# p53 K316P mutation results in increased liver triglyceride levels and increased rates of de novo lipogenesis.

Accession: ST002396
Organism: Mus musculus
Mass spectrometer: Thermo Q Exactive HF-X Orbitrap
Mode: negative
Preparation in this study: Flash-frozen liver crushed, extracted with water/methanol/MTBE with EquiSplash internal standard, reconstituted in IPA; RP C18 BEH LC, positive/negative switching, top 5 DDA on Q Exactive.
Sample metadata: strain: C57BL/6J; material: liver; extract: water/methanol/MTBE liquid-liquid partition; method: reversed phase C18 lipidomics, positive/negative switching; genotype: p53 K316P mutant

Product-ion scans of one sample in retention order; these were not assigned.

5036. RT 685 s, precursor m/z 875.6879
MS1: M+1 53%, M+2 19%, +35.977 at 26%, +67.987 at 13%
       mz       int
  78.9580       999
 168.0422       765
 815.6617       279
 302.2373       164
  60.9954       158
 707.9280        96
 303.9703        88
 797.4181        77
 432.6524        76
 341.2022        76
 282.9816        74
 118.0689        70
 609.9965        69

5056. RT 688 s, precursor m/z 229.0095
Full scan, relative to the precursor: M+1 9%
       mz       int
 229.0093       999

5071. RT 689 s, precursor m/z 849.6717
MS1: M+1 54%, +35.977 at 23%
       mz       int
  78.9579       999
 168.0424       909
 789.6476       245
  60.9971       145
 214.1204       106
 195.9649        87

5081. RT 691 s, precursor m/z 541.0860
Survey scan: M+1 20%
       mz       int
 497.0961       999
 213.0138       780
 195.0232       123
  60.9993        71
 214.8115        38
 288.8601        37
 109.9217        35
 215.7791        34

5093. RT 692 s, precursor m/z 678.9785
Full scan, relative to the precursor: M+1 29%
       mz       int
 166.9917       999
 314.9872       140
 678.9794       137
  60.9992        76
 302.2350        65
 598.7634        53
 275.1046        51
 656.3360        51
 233.9241        42
  72.9279        40

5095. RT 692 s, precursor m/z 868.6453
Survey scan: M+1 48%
       mz       int
 303.2328       999
 302.1878       569
  61.0031       223
  61.0061       171
 538.2561       170
 126.0399       166
 230.8010       162

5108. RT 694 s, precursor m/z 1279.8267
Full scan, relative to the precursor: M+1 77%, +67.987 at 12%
       mz       int
 306.0832       999
 158.0455       337
 111.0166       162
 607.7117       161
 565.8611       146
  95.8599       136

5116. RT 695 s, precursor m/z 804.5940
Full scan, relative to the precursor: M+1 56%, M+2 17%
       mz       int
 303.2329       999
 327.2333       463
 281.2494       388
  78.9578       303
 283.2443       234
  60.9982       224
 255.2322       210
 331.2635       117
 102.9279       103
 131.9787       103
 335.8997       103
 259.2416       102
 338.4062        96

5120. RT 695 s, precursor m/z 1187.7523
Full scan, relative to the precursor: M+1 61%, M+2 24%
       mz       int
 152.9949       999
 279.2346       511
 281.2499       237
 415.2297       160
 216.0204       116
 325.7776       106
 552.5549       105
 158.8737        96

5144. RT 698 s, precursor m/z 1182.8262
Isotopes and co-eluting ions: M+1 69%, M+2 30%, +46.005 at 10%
       mz       int
 945.2620       999
 867.1771       968
 755.7326       896
 665.1725       851
 576.0262       803

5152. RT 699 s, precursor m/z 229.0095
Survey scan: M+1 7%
       mz       int
 229.0094       999

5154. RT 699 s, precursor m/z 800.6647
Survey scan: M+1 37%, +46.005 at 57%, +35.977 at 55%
       mz       int
  59.0126       999
  89.0233       931
 217.0191       770
  71.0126       530
 255.2331       426
 119.0343       350
 281.2502       265
 113.0235       254
  85.0282       249
 101.0234       221
 192.1342       194
 790.5958       194
 394.3656       186
 311.2946       169

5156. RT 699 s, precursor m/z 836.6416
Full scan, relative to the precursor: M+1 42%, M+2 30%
       mz       int
 303.2338       999
 302.1828       425
  60.9944       417
 512.9570       326
 557.1624       283
 315.8648       283
 703.0925       279
 701.7321       275
  75.0816       248
 283.2644       245

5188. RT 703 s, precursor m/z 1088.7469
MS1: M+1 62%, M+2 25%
       mz       int
 197.1290       999
 155.0818       937
 143.1179       668
 186.1242       531
1088.7457       426
 144.1017       426
 157.1356       388
 257.1608       382
 302.1916       372
 508.3475       362
 628.5058       330
 256.2017       322
 478.2422       320
 192.1068       280

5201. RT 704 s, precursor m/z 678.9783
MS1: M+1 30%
       mz       int
 166.9917       999
 314.9860       212
 678.9772       175
 302.1931       121
  60.9997        89
 591.4609        63
 610.5706        59
  71.9513        58
 428.2491        54
 513.8749        53
 350.2169        53
 279.9012        50

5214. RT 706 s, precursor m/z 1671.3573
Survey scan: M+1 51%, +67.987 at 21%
       mz       int
 797.6545       999
 168.0424       786
 798.6585       707
 302.1888        37
 169.0455        22
 726.5811        21
 122.9846        20

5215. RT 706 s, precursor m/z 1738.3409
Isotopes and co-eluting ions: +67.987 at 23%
       mz       int
 797.6561       999
 168.0421       500
1177.0206        80
1187.4038        78
1057.0604        73
 125.3897        62
 138.6647        59

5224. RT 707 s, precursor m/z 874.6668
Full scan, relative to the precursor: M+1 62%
       mz       int
  61.9872       999
  78.9578        71
  60.9974        60
 168.0422        56
 124.1280        29
  87.0042        24

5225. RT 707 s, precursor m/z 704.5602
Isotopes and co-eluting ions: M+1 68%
       mz       int
 255.2333       999
  60.9964       151
 466.3348        92
 692.1804        87
  72.9714        68
 527.5628        67

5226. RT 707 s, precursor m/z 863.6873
       mz       int
  60.9963       999
 213.0137       729
 703.6772       597
 541.0887       535
 644.6916       505
 405.9741       482
 460.6702       475
 795.0804       437

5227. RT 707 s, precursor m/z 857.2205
       mz       int
  78.9580       999
 168.0425       748
 302.1882       361
 797.6529       326
  61.0050       176
 713.1287       138
 432.8747        98
 117.9721        94

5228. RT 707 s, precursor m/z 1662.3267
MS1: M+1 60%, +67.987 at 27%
       mz       int
 168.0424       999
 797.6556       990
 798.6553       695
 799.6608       300
 302.2374       294
 638.0059       119
 165.1139       116
 517.5810       112
 713.2964       102
 386.3403       100
 281.8476        97
1017.2897        96
 359.5576        95
 192.0506        89

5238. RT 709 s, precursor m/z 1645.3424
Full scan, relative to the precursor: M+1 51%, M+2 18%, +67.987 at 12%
       mz       int
 168.0426       999
 771.6406       674
 797.6552       634
 798.6597       450
 772.6438       434
 169.0458        32
 122.9848        28
 302.1907        27
1608.7305        21

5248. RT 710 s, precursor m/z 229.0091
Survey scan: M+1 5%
       mz       int
 229.0091       999

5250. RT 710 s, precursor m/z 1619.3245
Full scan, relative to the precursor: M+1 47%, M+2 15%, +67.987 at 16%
       mz       int
 771.6398       999
 168.0424       789
 772.6422       681
 302.2375        31
 169.0459        24

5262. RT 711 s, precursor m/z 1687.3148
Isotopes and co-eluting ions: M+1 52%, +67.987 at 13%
       mz       int
 771.6391       999
 168.0421       739
 772.6442       674
 149.6548        85
 177.1244        83
 891.4320        83
 219.9820        77
 253.5371        73

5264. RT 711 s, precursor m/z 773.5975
       mz       int
  78.9579       999
 168.0424       546
 169.0459       104
 170.0469        43
  80.9620        41
  60.9957        41
 122.9848        36

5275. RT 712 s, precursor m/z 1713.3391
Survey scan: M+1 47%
       mz       int
 168.0422       999
 771.6347       861
 302.1929       857
 772.6351       799
 432.7505       501
 892.9271       499
 297.6973       496
 798.6605       486
 703.3209       460
 163.1678       426
 118.1873       420
 241.5444       414
 203.4509       388

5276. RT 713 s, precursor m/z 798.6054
       mz       int
  78.9579       999
 168.0422       570
 281.2489        39
 169.0455        34
  60.9955        33
 337.3101        32
 302.2412        29

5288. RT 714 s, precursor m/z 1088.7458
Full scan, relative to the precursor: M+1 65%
       mz       int
 197.1289       999
 155.0815       523
 143.1181       448
 893.6036       390
1088.7495       324
 256.2037       292
 508.3482       285
 737.5266       245
 101.0706       239
 186.1255       227
 144.1023       224
 704.6625       199
